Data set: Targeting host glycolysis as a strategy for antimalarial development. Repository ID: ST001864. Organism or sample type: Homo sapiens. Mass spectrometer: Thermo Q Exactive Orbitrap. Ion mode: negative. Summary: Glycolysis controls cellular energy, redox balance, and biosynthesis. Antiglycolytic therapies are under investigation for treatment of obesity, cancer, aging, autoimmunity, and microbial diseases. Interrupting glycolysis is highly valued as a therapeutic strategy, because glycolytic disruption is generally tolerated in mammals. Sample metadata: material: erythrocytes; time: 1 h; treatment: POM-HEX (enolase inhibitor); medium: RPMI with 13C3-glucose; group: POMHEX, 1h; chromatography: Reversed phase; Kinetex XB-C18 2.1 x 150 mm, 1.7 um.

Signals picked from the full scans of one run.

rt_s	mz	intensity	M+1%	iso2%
78	152.935	3.3e5	12	69
78	170.901	1.9e5	-	-
78	130.888	1.5e5	-	-
78	189.007	1.1e5	-	-
78	154.927	1.1e5	-	-
78	188.009	9.9e4	-	-
78	164.961	8.2e4	-	-
78	172.898	6.1e4	-	-
78	112.922	4.9e4	-	-
78	138.920	4.9e4	-	-
78	136.890	4.4e4	-	-
78	134.924	4.0e4	-	-
78	372.935	3.7e4	-	-
78	180.975	3.3e4	-	-
78	162.841	3.1e4	-	-
78	356.961	3.1e4	-	-
78	91.030	3.0e4	-	-
78	314.024	2.2e4	-	-
78	350.887	2.2e4	-	-
79	158.938	1.0e5	-	-
79	202.029	8.1e4	-	-
79	274.958	7.7e4	-	-
79	134.969	6.2e4	-	-
79	110.924	6.0e4	-	-
79	210.931	4.3e4	-	-
79	154.914	2.9e4	-	-
79	260.981	2.6e4	-	-
79	227.994	2.4e4	-	-
79	513.145	2.0e4	-	-
79	191.055	2.0e4	-	-
79	134.893	1.2e5	-	-
80	74.960	3.3e4	-	-
81	156.924	4.2e4	-	-
81	373.024	3.7e4	-	-
81	201.035	3.1e4	-	-
81	237.103	2.8e4	-	-
81	470.912	2.8e4	-	-
81	113.023	2.7e5	-	-
81	161.011	4.6e4	-	-
81	192.958	4.4e4	-	-
